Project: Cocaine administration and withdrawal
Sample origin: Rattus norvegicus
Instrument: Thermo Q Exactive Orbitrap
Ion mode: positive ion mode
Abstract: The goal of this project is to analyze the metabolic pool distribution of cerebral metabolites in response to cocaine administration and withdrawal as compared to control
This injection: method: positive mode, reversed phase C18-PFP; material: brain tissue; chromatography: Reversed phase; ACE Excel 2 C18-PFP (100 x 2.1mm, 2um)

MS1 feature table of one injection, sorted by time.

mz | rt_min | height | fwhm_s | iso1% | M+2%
377.1 | 6.06 | 2.2e4 | 9 | - | -
897.9 | 6.07 | 5.5e4 | 3 | - | -
234.0 | 6.07 | 5.1e4 | 27 | - | -
642.0 | 6.07 | 4.3e4 | 8 | - | -
486.2 | 6.07 | 4.0e4 | 3 | - | -
315.9 | 6.07 | 3.0e4 | 9 | - | -
470.2 | 6.07 | 2.3e4 | 14 | - | -
588.4 | 6.07 | 2.2e4 | 7 | - | -
247.0 | 6.07 | 2.1e4 | 4 | - | -
610.3 | 6.07 | 7.7e4 | 14 | - | -
409.1 | 6.07 | 7.1e4 | 3 | - | -
160.3 | 6.07 | 4.6e4 | 5 | - | -
368.7 | 6.07 | 3.0e4 | 3 | - | -
756.4 | 6.07 | 2.6e4 | 2 | - | -
424.9 | 6.07 | 2.4e4 | 3 | - | -
597.3 | 6.07 | 2.1e4 | 7 | - | -
376.2 | 6.08 | 3.1e4 | 6 | - | -
605.5 | 6.08 | 3.0e4 | 12 | - | -
922.8 | 6.08 | 2.8e4 | 2 | - | -
306.1 | 6.08 | 2.6e4 | 21 | - | -
834.5 | 6.08 | 2.1e4 | 11 | - | -
290.0 | 6.09 | 2.8e4 | 19 | - | -
757.2 | 6.09 | 2.2e4 | 2 | - | -
881.9 | 6.10 | 2.9e4 | 5 | - | -
376.0 | 6.10 | 2.5e4 | 4 | - | -
419.2 | 6.10 | 2.4e4 | 16 | - | -
607.6 | 6.10 | 6.3e4 | 11 | - | -
728.3 | 6.10 | 4.7e4 | 4 | 59 | -
300.8 | 6.10 | 4.0e4 | 4 | - | -
707.6 | 6.10 | 2.1e4 | 9 | - | -
200.2 | 6.11 | 5.1e4 | 4 | - | -
232.1 | 6.11 | 2.8e4 | 12 | - | -
709.3 | 6.11 | 2.8e4 | 5 | - | -
633.3 | 6.11 | 2.2e4 | 10 | - | -
593.4 | 6.12 | 3.9e4 | 11 | - | -
313.3 | 6.12 | 3.7e4 | 10 | - | -
260.9 | 6.12 | 2.6e4 | 4 | - | -
708.4 | 6.12 | 2.3e4 | 16 | - | -
901.5 | 6.12 | 2.3e4 | 13 | - | -
659.3 | 6.13 | 6.8e4 | 4 | 54 | -
412.9 | 6.13 | 5.0e4 | 3 | - | -
410.2 | 6.13 | 4.1e4 | 3 | - | -
414.0 | 6.13 | 3.8e4 | 5 | - | -
414.9 | 6.13 | 3.7e4 | 3 | - | -
592.4 | 6.13 | 3.5e4 | 5 | - | -
923.5 | 6.13 | 3.5e4 | 9 | 71 | -
401.2 | 6.13 | 3.0e4 | 12 | - | -
394.4 | 6.13 | 2.9e4 | 4 | - | -
402.2 | 6.13 | 2.7e4 | 5 | - | -
846.3 | 6.13 | 2.6e4 | 11 | - | -
433.3 | 6.13 | 2.5e4 | 5 | - | -
405.0 | 6.13 | 2.3e4 | 4 | - | -
432.2 | 6.13 | 2.2e4 | 10 | - | -
411.2 | 6.14 | 6.7e4 | 3 | - | -
591.3 | 6.14 | 5.5e4 | 15 | - | -
402.9 | 6.14 | 3.9e4 | 3 | - | -
515.2 | 6.14 | 3.7e4 | 5 | - | -
393.2 | 6.14 | 3.3e4 | 3 | - | -
489.3 | 6.14 | 3.0e4 | 3 | - | -
683.5 | 6.14 | 2.6e4 | 6 | - | -
436.8 | 6.14 | 2.3e4 | 2 | - | -
480.8 | 6.14 | 2.3e4 | 6 | - | -
688.6 | 6.14 | 2.3e4 | 5 | - | -
535.4 | 6.14 | 2.2e4 | 5 | - | -
589.4 | 6.14 | 2.2e4 | 9 | - | -
670.2 | 6.15 | 2.4e4 | 14 | - | -
649.5 | 6.15 | 2.2e4 | 7 | - | -
640.2 | 6.15 | 2.1e4 | 9 | - | -
506.0 | 6.15 | 2.1e4 | 4 | - | -
300.1 | 6.16 | 7.9e4 | 14 | - | -
282.0 | 6.16 | 5.7e4 | 9 | - | -
531.6 | 6.16 | 4.8e4 | 4 | - | -
823.5 | 6.16 | 2.4e4 | 12 | - | -
338.4 | 6.17 | 7.7e4 | 3 | 35 | -
268.1 | 6.17 | 5.5e4 | 8 | - | -
985.6 | 6.17 | 3.3e4 | 3 | - | -
401.5 | 6.17 | 2.8e4 | 6 | - | -
927.7 | 6.17 | 2.2e4 | 3 | - | -
314.8 | 6.18 | 6.4e4 | 2 | - | -
224.0 | 6.18 | 5.4e4 | 29 | - | -
388.1 | 6.18 | 2.6e4 | 14 | - | -
796.6 | 6.18 | 2.2e4 | 14 | - | -
641.9 | 6.19 | 4.9e4 | 6 | - | -
281.2 | 6.19 | 4.5e4 | 15 | - | -
302.2 | 6.19 | 2.3e4 | 7 | - | -
641.6 | 6.20 | 4.2e4 | 9 | - | -
254.2 | 6.20 | 5.1e4 | 7 | - | -
382.9 | 6.20 | 2.3e4 | 8 | - | -
597.5 | 6.20 | 2.2e4 | 4 | - | -
423.3 | 6.21 | 5.5e4 | 3 | - | -
596.4 | 6.21 | 3.3e4 | 17 | - | -
324.6 | 6.21 | 2.3e4 | 5 | - | -
738.2 | 6.21 | 2.2e4 | 12 | - | -
498.3 | 6.21 | 2.2e4 | 7 | - | -
261.2 | 6.21 | 2.1e4 | 6 | - | -
254.8 | 6.22 | 6.5e4 | 17 | - | -
423.1 | 6.22 | 5.0e4 | 4 | - | -
636.3 | 6.22 | 4.7e4 | 4 | 59 | -
604.4 | 6.22 | 4.0e4 | 12 | - | -
302.9 | 6.22 | 3.1e4 | 12 | - | -
410.8 | 6.22 | 2.6e4 | 5 | - | -
640.9 | 6.22 | 2.3e4 | 4 | - | -
598.3 | 6.22 | 2.3e4 | 15 | - | -
385.3 | 6.22 | 2.2e4 | 5 | - | -
349.1 | 6.22 | 2.1e4 | 4 | - | -
860.3 | 6.22 | 4.8e4 | 4 | 56 | -
922.4 | 6.22 | 3.8e4 | 9 | - | -
822.4 | 6.22 | 3.4e4 | 11 | - | -
227.1 | 6.22 | 3.2e4 | 23 | - | -
684.2 | 6.22 | 2.8e4 | 4 | 69 | -
691.7 | 6.22 | 2.7e4 | 7 | - | -
260.0 | 6.22 | 2.6e4 | 24 | - | -
371.3 | 6.22 | 2.5e4 | 10 | - | -
215.0 | 6.22 | 2.3e4 | 24 | - | -
740.6 | 6.22 | 2.2e4 | 3 | 57 | -
655.0 | 6.22 | 2.1e4 | 13 | - | -
141.2 | 6.23 | 8.7e4 | 8 | - | -
314.2 | 6.23 | 8.3e4 | 8 | - | -
300.9 | 6.23 | 5.5e4 | 7 | - | -
202.0 | 6.23 | 5.0e4 | 50 | - | -
922.6 | 6.23 | 3.5e4 | 6 | - | -
751.1 | 6.23 | 2.9e4 | 4 | - | -
311.5 | 6.23 | 2.8e4 | 5 | - | -
587.3 | 6.23 | 2.4e4 | 5 | - | -
537.1 | 6.23 | 2.2e4 | 2 | - | -
686.1 | 6.23 | 2.2e4 | 5 | - | -
367.2 | 6.23 | 2.2e4 | 20 | - | -
749.2 | 6.23 | 2.1e4 | 9 | - | -
212.9 | 6.24 | 5.9e4 | 2 | - | -
274.1 | 6.24 | 5.0e4 | 6 | - | -
253.0 | 6.24 | 3.8e4 | 7 | - | -
283.8 | 6.24 | 3.3e4 | 16 | - | -
287.0 | 6.24 | 3.1e4 | 11 | - | -
285.1 | 6.24 | 3.0e4 | 4 | - | -
683.4 | 6.24 | 2.7e4 | 4 | - | -
272.2 | 6.24 | 2.5e4 | 15 | - | -
412.7 | 6.24 | 2.5e4 | 7 | - | -
379.2 | 6.24 | 2.2e4 | 8 | - | -
418.4 | 6.24 | 2.2e4 | 6 | - | -
308.0 | 6.24 | 2.2e4 | 13 | - | -
348.1 | 6.24 | 2.2e4 | 9 | - | -
700.2 | 6.25 | 4.9e4 | 4 | 61 | -
318.7 | 6.25 | 4.1e4 | 4 | - | -
218.1 | 6.25 | 3.9e4 | 21 | - | -
266.0 | 6.25 | 3.1e4 | 9 | - | -
602.4 | 6.25 | 3.0e4 | 15 | - | -
322.0 | 6.25 | 2.3e4 | 11 | - | -
634.3 | 6.25 | 2.1e4 | 12 | - | -
536.2 | 6.25 | 2.7e4 | 18 | - | -
278.1 | 6.25 | 2.5e4 | 7 | - | -
380.9 | 6.25 | 2.1e4 | 8 | - | -
274.9 | 6.26 | 4.7e4 | 8 | - | -
279.0 | 6.26 | 3.9e4 | 19 | - | -
267.0 | 6.26 | 3.3e4 | 6 | - | -
237.1 | 6.26 | 3.3e4 | 20 | - | -
260.9 | 6.26 | 3.2e4 | 3 | - | -
320.0 | 6.26 | 3.2e4 | 8 | - | -
332.9 | 6.26 | 3.2e4 | 5 | - | -
239.0 | 6.26 | 2.5e4 | 27 | - | -
638.3 | 6.26 | 2.4e4 | 15 | - | -
398.2 | 6.26 | 2.2e4 | 6 | - | -
247.1 | 6.26 | 2.2e4 | 8 | - | -
244.1 | 6.26 | 2.1e4 | 19 | - | -
167.0 | 6.27 | 1.0e5 | 14 | - | -
204.1 | 6.27 | 9.1e4 | 4 | - | -
174.1 | 6.27 | 8.1e4 | 3 | - | -
105.1 | 6.27 | 6.6e4 | 3 | - | -
293.0 | 6.27 | 3.6e4 | 5 | - | -
297.1 | 6.27 | 3.6e4 | 12 | - | -
219.0 | 6.27 | 3.5e4 | 20 | - | -
317.9 | 6.27 | 3.3e4 | 3 | - | -
586.2 | 6.27 | 3.3e4 | 3 | - | -
233.1 | 6.27 | 3.2e4 | 23 | - | -
306.9 | 6.27 | 3.2e4 | 7 | - | -
235.0 | 6.27 | 3.1e4 | 14 | - | -
311.0 | 6.27 | 3.0e4 | 5 | - | -
291.0 | 6.27 | 3.0e4 | 7 | - | -
322.8 | 6.27 | 2.8e4 | 7 | - | -
587.8 | 6.27 | 2.7e4 | 3 | - | -
444.6 | 6.27 | 2.6e4 | 3 | - | -
613.2 | 6.27 | 2.5e4 | 3 | - | -
272.0 | 6.27 | 2.5e4 | 3 | - | -
214.0 | 6.27 | 2.4e4 | 13 | - | -
334.7 | 6.27 | 2.4e4 | 3 | - | -
505.1 | 6.27 | 2.3e4 | 7 | - | -
402.9 | 6.27 | 2.2e4 | 5 | - | -
537.9 | 6.27 | 2.2e4 | 7 | - | -
409.4 | 6.27 | 2.2e4 | 6 | - | -
406.7 | 6.27 | 2.2e4 | 8 | - | -
384.3 | 6.27 | 2.1e4 | 13 | - | -
172.2 | 6.28 | 1.1e5 | 3 | - | -
304.0 | 6.28 | 3.9e4 | 9 | - | -
524.1 | 6.28 | 3.7e4 | 3 | 46 | -
320.8 | 6.28 | 3.4e4 | 9 | - | -
314.7 | 6.28 | 3.2e4 | 4 | - | -
378.2 | 6.28 | 2.7e4 | 15 | - | -
408.6 | 6.28 | 2.1e4 | 8 | - | -
190.1 | 6.28 | 2.1e4 | 41 | - | -
212.1 | 6.28 | 8.1e4 | 4 | - | -
183.0 | 6.28 | 7.3e4 | 14 | - | -
286.2 | 6.28 | 4.8e4 | 10 | - | -
311.7 | 6.28 | 3.2e4 | 5 | - | -
236.1 | 6.28 | 2.7e4 | 13 | - | -
450.1 | 6.28 | 2.6e4 | 4 | - | -
339.0 | 6.28 | 2.3e4 | 7 | - | -
295.9 | 6.29 | 4.8e4 | 5 | - | -
216.2 | 6.29 | 3.0e4 | 22 | - | -
284.9 | 6.29 | 3.0e4 | 15 | - | -
298.9 | 6.29 | 2.8e4 | 9 | - | -
246.1 | 6.29 | 2.7e4 | 15 | - | -
372.9 | 6.29 | 2.1e4 | 4 | - | -
220.1 | 6.30 | 5.3e4 | 9 | - | -
252.1 | 6.30 | 3.3e4 | 8 | - | -
301.9 | 6.30 | 2.8e4 | 11 | - | -
250.1 | 6.30 | 2.6e4 | 18 | - | -
333.7 | 6.30 | 2.5e4 | 9 | - | -
295.0 | 6.30 | 8.7e4 | 5 | - | -
206.9 | 6.30 | 4.2e4 | 6 | - | -
293.9 | 6.30 | 3.0e4 | 16 | - | -
280.9 | 6.30 | 2.9e4 | 7 | - | -
264.0 | 6.30 | 2.3e4 | 13 | - | -
456.5 | 6.30 | 2.2e4 | 4 | - | -
520.1 | 6.30 | 2.1e4 | 4 | - | -
223.1 | 6.31 | 5.4e4 | 9 | - | -
221.1 | 6.31 | 3.0e4 | 17 | - | -
285.9 | 6.31 | 2.5e4 | 12 | - | -
280.0 | 6.32 | 3.5e4 | 10 | - | -
308.9 | 6.32 | 3.1e4 | 13 | - | -
226.0 | 6.32 | 2.1e4 | 27 | - | -
225.0 | 6.33 | 3.0e4 | 26 | - | -
238.0 | 6.33 | 2.7e4 | 18 | - | -
340.0 | 6.33 | 2.5e4 | 8 | - | -
309.8 | 6.33 | 2.2e4 | 18 | - | -
193.3 | 6.34 | 4.7e4 | 12 | - | -
98.0 | 6.36 | 4.8e4 | 18 | - | -
84.2 | 6.36 | 2.2e4 | 19 | - | -
210.9 | 6.39 | 5.2e4 | 29 | - | -
95.4 | 6.51 | 5.2e4 | 9 | - | -
212.0 | 6.51 | 3.5e4 | 10 | - | -
212.7 | 6.52 | 7.2e4 | 9 | - | -
